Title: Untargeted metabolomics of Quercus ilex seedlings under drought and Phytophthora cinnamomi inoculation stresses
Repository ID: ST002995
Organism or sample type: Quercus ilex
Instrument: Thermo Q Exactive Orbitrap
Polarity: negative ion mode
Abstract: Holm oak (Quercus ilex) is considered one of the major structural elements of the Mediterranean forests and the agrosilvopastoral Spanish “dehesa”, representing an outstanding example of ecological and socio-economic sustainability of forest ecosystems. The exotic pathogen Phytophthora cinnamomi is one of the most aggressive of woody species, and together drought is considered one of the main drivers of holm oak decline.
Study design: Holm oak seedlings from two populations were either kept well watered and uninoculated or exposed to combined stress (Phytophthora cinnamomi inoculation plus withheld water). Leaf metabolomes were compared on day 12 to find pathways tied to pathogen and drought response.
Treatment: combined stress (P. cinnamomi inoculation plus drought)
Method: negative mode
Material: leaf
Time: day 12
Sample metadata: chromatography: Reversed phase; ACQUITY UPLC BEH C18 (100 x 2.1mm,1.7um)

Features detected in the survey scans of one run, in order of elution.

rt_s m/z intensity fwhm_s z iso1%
376 249.0798 6.4e5 2 - -
376 377.1451 6.3e5 3 - -
376 417.1400 5.8e5 4 - -
376 823.3029 5.7e5 3 1 37
376 371.1345 4.9e5 3 - -
376 533.1869 4.7e5 4 - -
376 805.2924 4.6e5 3 - -
376 571.1639 4.0e5 6 - -
376 629.2449 3.8e5 3 - -
377 613.1194 2.9e6 4 1 36
377 857.3022 2.4e6 4 1 45
377 485.1275 2.0e6 3 - -
377 671.1664 1.3e6 4 1 42
377 561.0857 1.3e6 3 - -
377 501.1969 1.1e6 4 1 23
377 675.1879 6.6e5 5 - -
377 241.1079 5.5e5 4 - -
377 615.2649 5.1e5 5 - -
377 529.2279 5.1e5 6 - -
377 481.1713 5.0e5 4 - -
377 635.1019 3.6e5 3 - -
378 547.2391 3.1e6 4 1 28
378 583.1089 2.7e6 4 1 27
378 191.0349 2.4e6 3 - -
378 615.2268 1.6e6 3 1 29
378 447.1868 1.3e6 5 1 24
378 533.2232 8.2e5 4 - -
378 417.1764 6.7e5 7 - -
378 501.2336 5.7e5 5 - -
378 723.2281 5.5e5 5 - -
378 751.2969 5.1e5 6 1 47
378 599.2121 4.9e5 9 - -
379 597.1819 3.5e6 4 1 28
379 665.1695 2.0e6 3 1 30
379 519.1867 2.0e6 5 1 28
379 605.2422 1.7e6 3 1 24
379 731.2764 1.2e6 3 - -
379 387.0907 9.1e5 4 - -
379 635.2315 7.7e5 3 - -
379 393.1764 7.7e5 4 - -
379 587.2523 6.8e5 3 - -
379 515.1757 6.7e5 5 - -
379 463.1817 6.2e5 4 - -
379 565.1547 5.1e5 8 - -
379 611.1588 5.0e5 3 - -
379 633.1805 5.0e5 4 - -
379 287.1400 4.8e5 3 - -
379 551.1772 4.5e5 6 - -
379 193.0504 4.0e5 6 - -
379 657.2146 3.8e5 4 - -
380 347.1707 1.6e6 4 1 15
380 645.2760 7.6e5 4 - -
380 775.2818 7.2e5 4 1 43
380 565.2498 6.7e5 4 - -
380 509.1661 6.5e5 4 - -
380 387.1657 4.8e5 3 - -
380 211.0975 4.1e5 3 - -
380 175.0246 3.9e5 5 - -
380 431.1559 3.9e5 3 - -
380 545.0907 3.5e6 5 1 24
380 449.2027 1.9e6 5 1 20
380 955.2148 1.4e6 3 1 49
380 575.0803 1.3e6 4 - -
380 507.2780 1.2e6 7 1 25
380 512.2031 1.2e6 4 - -
380 439.2910 1.1e6 6 1 24
380 509.2023 1.0e6 5 1 27
380 609.0551 7.5e5 5 1 41
380 595.0394 7.4e5 3 - -
380 613.0787 6.5e5 4 - -
380 623.1938 5.6e5 5 - -
380 597.0625 4.7e5 4 - -
380 517.1560 4.5e5 4 - -
380 575.1017 3.9e5 3 - -
381 417.0825 2.7e6 4 1 20
381 78.9590 2.2e6 65 - -
381 461.2027 2.1e6 4 - -
381 204.9463 1.7e6 4 - -
381 101.9336 1.4e6 67 - -
381 206.9433 1.1e6 4 - -
381 365.1812 9.4e5 7 - -
381 623.2118 5.7e5 5 - -
381 433.1691 4.8e5 7 - -
381 297.1340 4.6e5 4 - -
381 527.1543 4.5e5 3 - -
381 575.2701 3.8e5 3 - -
382 517.2285 2.9e6 3 1 26
382 563.2340 2.6e6 4 1 29
382 631.2212 1.4e6 3 1 32
382 787.1724 1.3e6 4 1 35
382 287.1498 1.2e6 4 - -
382 625.2267 5.8e5 3 - -
382 505.1717 5.7e5 2 - -
382 669.2175 5.6e5 8 1 32
382 671.2308 5.0e5 5 1 41
382 469.1501 4.9e5 6 - -
383 617.2448 2.7e6 6 1 28
383 509.1846 1.9e6 3 1 21
383 585.2166 1.3e6 3 1 28
383 551.2705 1.3e6 4 1 26
